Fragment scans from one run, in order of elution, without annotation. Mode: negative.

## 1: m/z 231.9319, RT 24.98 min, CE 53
55.7184	767
66.5146	756
95.4762	811
115.6594	800
120.1523	803
128.4966	830
137.6101	999
164.3629	861

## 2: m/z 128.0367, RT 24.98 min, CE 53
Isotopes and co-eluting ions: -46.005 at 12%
62.8929	680
89.1219	613
91.9746	999
99.0474	740

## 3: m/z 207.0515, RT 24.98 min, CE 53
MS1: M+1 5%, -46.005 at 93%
74.9966	796
94.9484	926
146.8323	999
189.8135	957

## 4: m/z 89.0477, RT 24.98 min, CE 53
71.0139	999
87.0093	511

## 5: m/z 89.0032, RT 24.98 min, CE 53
71.0140	999
87.0095	765

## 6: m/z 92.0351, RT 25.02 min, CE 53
59.9855	52
62.0567	59
83.0407	54
92.0353	999

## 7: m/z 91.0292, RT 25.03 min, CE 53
50.9605	374
52.9112	390
57.4119	449
57.4809	500
58.2639	427
59.6213	429
60.6996	520
61.1871	509
91.0294	999

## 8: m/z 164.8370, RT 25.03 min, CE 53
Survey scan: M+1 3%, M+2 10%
51.0786	331
59.9925	380
68.0427	433
112.0982	398
164.8375	999

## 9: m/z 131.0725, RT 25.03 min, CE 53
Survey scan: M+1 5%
54.9397	431
66.0157	440
71.0494	486
75.8962	473
81.0181	517
85.0666	999
117.9933	522

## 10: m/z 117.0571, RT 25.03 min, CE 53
73.0297	999
77.8721	570
99.9269	905
103.9457	544
117.0570	670

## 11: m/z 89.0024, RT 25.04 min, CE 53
71.0139	999
87.0093	559

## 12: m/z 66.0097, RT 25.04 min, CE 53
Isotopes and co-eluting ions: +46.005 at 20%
55.4353	77
66.0097	999

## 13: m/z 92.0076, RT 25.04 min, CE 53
65.6211	999
69.5861	991
71.9564	917

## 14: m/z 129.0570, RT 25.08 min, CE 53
52.2567	408
64.4364	375
67.6636	347
84.9433	999
104.7232	383
105.0164	360
121.3578	395

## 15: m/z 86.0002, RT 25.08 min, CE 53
51.2377	240
56.4953	291
61.1045	295
70.9967	305
72.4093	299
86.0001	999

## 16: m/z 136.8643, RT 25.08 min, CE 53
56.9445	259
71.9862	283
93.0354	849
97.9891	281
117.1169	260
136.8642	999

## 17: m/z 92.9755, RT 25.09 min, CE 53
59.9179	999
63.9480	906
70.8964	879

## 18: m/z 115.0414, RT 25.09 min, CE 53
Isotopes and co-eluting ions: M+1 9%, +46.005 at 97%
60.1362	627
64.4056	715
85.2575	763
91.9741	999

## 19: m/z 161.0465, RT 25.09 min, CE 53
50.1036	740
54.5284	791
56.4227	691
152.3966	999

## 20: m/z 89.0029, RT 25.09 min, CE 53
71.0139	999
87.0093	818

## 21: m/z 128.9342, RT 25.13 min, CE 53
55.5463	688
71.4536	746
84.9440	893
103.9800	804
109.8814	999

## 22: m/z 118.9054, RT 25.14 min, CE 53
57.8731	870
58.5312	893
61.4910	911
62.6095	777
99.3582	920
111.2982	999

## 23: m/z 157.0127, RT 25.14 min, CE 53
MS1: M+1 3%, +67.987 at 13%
52.6034	155
53.2349	178
53.9041	184
63.3530	195
63.7020	168
89.0251	999
89.6202	185

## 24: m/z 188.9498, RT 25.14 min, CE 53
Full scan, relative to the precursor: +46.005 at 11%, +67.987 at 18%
51.6623	640
53.7974	733
54.3048	583
60.4097	625
63.6884	803
78.8704	685
88.8105	774
109.9208	883
158.3245	999

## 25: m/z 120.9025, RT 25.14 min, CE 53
53.7041	812
57.2895	895
60.2457	837
85.1134	999

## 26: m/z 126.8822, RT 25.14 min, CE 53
50.7744	176
63.7772	200
82.9465	999
98.4550	253
109.7399	219

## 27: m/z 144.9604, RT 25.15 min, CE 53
54.3132	741
58.1260	906
88.3512	999
135.3940	997

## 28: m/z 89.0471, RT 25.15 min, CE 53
71.0139	999
87.0094	787

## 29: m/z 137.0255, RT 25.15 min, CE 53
73.0472	256
76.5874	250
93.0354	999
95.4450	242
110.7368	294

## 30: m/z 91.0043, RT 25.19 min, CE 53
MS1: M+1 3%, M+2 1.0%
56.3199	844
61.5494	918
64.4246	893
70.2208	999

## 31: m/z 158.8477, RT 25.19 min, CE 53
54.8131	789
56.5865	849
62.8031	852
96.6434	989
102.1930	999
127.7551	940

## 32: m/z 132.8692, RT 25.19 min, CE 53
53.0715	87
60.0575	101
62.9209	89
132.8693	999

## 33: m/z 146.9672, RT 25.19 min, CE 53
61.9882	999
87.9262	48
89.0251	67
102.9498	84
108.8466	40

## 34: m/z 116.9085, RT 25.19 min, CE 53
50.9695	348
59.0138	462
69.0372	359
73.0293	413
99.9267	999

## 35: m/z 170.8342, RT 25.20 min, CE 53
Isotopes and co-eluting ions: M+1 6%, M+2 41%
79.9681	518
84.1860	518
126.8827	999
134.7059	597
139.3991	585
141.3929	595
170.8343	748

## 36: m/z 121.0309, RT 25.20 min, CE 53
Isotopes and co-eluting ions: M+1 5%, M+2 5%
50.1766	190
51.4515	195
52.4381	177
55.1304	191
70.2091	166
77.3231	187
81.1690	208
96.2238	214
121.0309	999

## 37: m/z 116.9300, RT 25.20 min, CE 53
64.3429	254
65.1202	278
68.9585	282
83.5685	278
85.2200	271
99.9269	999
116.9297	685

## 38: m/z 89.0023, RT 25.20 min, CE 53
71.0140	999
87.0093	784

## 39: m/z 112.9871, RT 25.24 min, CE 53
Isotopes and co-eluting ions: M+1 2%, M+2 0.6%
54.9523	63
65.0163	64
68.9957	999
76.9101	70
76.9995	74

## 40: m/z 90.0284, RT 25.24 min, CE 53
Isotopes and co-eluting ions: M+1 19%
53.0832	50
54.3941	45
56.3674	49
61.1974	54
63.4298	52
67.7473	52
76.3279	50
86.3944	56
90.0285	999

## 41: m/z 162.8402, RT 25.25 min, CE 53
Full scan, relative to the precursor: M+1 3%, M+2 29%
50.5402	67
57.1075	79
76.2732	92
81.9916	107
94.2044	102
132.8996	110
162.8403	999

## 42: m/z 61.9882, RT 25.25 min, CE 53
61.9882	999

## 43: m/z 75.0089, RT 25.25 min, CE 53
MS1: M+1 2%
50.7624	68
54.2169	69
75.0090	999

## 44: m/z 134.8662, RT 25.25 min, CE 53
55.6774	85
98.9937	105
134.8669	999

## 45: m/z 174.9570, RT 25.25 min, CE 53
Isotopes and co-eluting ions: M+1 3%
80.1091	999

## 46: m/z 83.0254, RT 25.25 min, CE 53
53.7639	323
54.4341	319
83.0254	999

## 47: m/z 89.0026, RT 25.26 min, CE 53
71.0139	999
72.9932	190
87.0096	733

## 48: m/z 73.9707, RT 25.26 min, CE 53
53.7807	944
61.0954	850
62.3143	939
66.3168	812
67.2763	855
69.1325	862
70.2160	917
73.9703	999

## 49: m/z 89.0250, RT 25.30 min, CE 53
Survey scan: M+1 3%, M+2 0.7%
71.0139	26
87.0095	23
89.0252	999

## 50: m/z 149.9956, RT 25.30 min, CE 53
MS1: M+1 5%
64.1349	811
69.7681	834
72.6548	790
100.8248	884
121.3194	999

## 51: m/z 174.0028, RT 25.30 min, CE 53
61.9883	999
88.8722	159
99.0630	131
103.9842	150
172.1327	193

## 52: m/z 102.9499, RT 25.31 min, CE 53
57.0345	514
59.0137	999
66.9263	351
73.0297	561

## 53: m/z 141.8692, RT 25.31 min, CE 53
72.8887	999
74.0322	836
91.9758	931
119.0520	909

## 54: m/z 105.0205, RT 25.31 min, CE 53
56.5391	798
57.0677	839
57.6861	790
61.0748	924
64.5174	824
94.1988	999

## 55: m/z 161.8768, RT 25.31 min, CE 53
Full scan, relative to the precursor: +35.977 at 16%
50.9867	602
51.8870	590
61.6059	744
65.3937	774
80.3531	914
81.6487	861
83.7729	999

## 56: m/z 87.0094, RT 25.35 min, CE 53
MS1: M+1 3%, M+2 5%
56.4787	201
87.0094	999

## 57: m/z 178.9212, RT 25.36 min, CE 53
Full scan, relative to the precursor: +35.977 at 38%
58.6152	884
63.1448	820
69.9877	762
73.6194	868
73.7268	967
152.3124	999

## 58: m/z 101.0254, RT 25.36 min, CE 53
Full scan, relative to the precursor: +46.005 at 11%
53.3335	764
59.0136	999
67.1441	934
73.9096	817
83.5188	860
94.3464	951
95.9942	887

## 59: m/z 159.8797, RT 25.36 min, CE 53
75.4246	518
91.8841	557
92.7538	498
109.7917	614
128.9039	444
141.8691	999

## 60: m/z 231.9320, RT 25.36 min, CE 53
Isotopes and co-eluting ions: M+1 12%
91.9741	999
192.0237	783
192.0413	797
208.0363	866

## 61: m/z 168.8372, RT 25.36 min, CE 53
57.1709	670
91.9753	999
99.7531	821

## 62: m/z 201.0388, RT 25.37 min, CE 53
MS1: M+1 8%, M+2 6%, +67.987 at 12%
51.0654	280
60.0013	266
89.0251	999
121.1504	350

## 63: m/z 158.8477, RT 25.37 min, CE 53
59.6667	865
66.6009	848
80.2987	840
91.9732	999

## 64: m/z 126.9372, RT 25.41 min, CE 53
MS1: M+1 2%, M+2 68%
68.1803	189
79.2931	201
81.3855	213
82.9465	999
84.7083	189
105.6577	213

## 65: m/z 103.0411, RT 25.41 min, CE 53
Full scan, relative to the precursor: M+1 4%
57.0344	620
59.0136	999
73.0295	694
103.0411	940

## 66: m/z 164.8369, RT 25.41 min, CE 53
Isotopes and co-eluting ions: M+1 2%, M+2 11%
51.1062	147
51.7651	187
53.8266	140
54.8941	155
57.4669	159
60.3532	154
66.6427	185
83.6563	192
99.7966	196
105.4741	190
149.2539	224
150.6995	180
164.8376	999

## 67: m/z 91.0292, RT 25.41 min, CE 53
59.3104	291
60.2475	290
63.5365	318
69.0354	386
75.7445	305
76.2713	399
84.6655	320
91.0295	999

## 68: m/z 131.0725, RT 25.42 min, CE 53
54.3510	798
58.7686	838
63.4958	764
70.4564	792
75.7920	775
85.0667	999
90.6609	831
97.6054	886

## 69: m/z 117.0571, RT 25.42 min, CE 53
59.5566	384
65.3512	300
83.1693	331
99.9268	999

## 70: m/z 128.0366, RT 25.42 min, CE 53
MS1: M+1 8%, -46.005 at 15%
59.6248	985
82.4655	870
96.3729	999
128.0359	858

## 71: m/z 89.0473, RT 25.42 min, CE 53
71.0139	999
87.0091	656

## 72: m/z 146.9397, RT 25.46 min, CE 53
52.4476	59
56.1876	52
58.8251	47
61.9882	999
63.0404	54
70.8637	57
72.5682	58
78.5250	65
125.9862	60

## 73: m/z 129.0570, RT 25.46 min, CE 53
52.0653	386
59.0900	345
84.9437	999
97.9674	445

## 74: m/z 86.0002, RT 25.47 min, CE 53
50.9903	267
56.9055	290
80.9840	270
86.0002	999

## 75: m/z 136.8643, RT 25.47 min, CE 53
51.8991	157
75.9326	190
93.0353	931
132.1157	208
136.8638	999

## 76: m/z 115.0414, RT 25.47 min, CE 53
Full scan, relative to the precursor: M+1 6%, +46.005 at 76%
66.6151	864
67.9480	784
82.7972	847
89.5029	889
106.6910	999

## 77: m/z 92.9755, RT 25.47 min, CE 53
70.9248	966
77.1126	916
84.8721	999

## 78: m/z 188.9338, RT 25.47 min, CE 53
50.5521	726
71.9095	832
89.9519	777
122.2769	999
156.4599	782

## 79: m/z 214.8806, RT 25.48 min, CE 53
60.0790	999
85.9711	993
198.0208	919

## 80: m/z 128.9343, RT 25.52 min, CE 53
69.7499	586
82.5919	615
82.7443	635
84.9438	999
115.6085	664
125.8407	739

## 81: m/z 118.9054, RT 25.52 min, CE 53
55.5330	758
65.0674	969
68.6861	850
101.0314	999
112.3295	947

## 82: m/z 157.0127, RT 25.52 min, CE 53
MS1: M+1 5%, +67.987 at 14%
58.6938	169
59.3310	166
63.5563	177
86.7055	166
89.0250	999
91.9734	170
141.0953	201

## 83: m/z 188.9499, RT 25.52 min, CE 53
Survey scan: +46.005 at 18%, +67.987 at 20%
53.8459	483
54.2033	521
55.3880	496
57.3965	474
61.5302	532
61.5926	485
61.9884	473
63.7376	485
85.6587	569
118.3646	548
141.8102	603
144.9598	999
147.0580	547

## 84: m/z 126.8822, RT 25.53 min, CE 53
50.5791	317
52.3270	347
60.7403	349
71.6984	365
82.9465	999
102.9749	396

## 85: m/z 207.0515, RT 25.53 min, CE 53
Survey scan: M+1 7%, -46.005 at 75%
70.0447	778
120.9214	857
173.1807	895
204.1965	999

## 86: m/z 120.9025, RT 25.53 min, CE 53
102.5272	999

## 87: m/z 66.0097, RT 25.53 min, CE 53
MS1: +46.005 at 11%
54.0253	77
66.0098	999

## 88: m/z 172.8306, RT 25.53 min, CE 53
55.6285	610
71.5476	778
84.2666	746
88.1504	807
91.9755	999
97.2463	703
110.6426	751
142.8538	827
153.3578	936

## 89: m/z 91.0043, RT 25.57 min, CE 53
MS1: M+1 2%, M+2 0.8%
60.6038	933
70.0034	999
83.0535	887

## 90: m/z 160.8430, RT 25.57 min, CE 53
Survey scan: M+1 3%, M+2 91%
66.3964	62
72.2169	66
73.5322	66
83.3579	91
87.7435	72
90.5250	65
114.4213	65
124.7213	73
160.8433	999

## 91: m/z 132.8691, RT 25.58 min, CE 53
50.3656	81
53.6216	72
58.6070	72
58.9181	76
84.3186	78
123.6576	89
132.8691	999

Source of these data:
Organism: Rattus norvegicus
MS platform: Thermo Q Exactive Orbitrap
Time: 3 weeks treatment
Material: serum
Treatment: fluoxetine
Dose: 15 mg/kg/day
Health: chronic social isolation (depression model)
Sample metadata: group: Chronic social isolation
Dataset: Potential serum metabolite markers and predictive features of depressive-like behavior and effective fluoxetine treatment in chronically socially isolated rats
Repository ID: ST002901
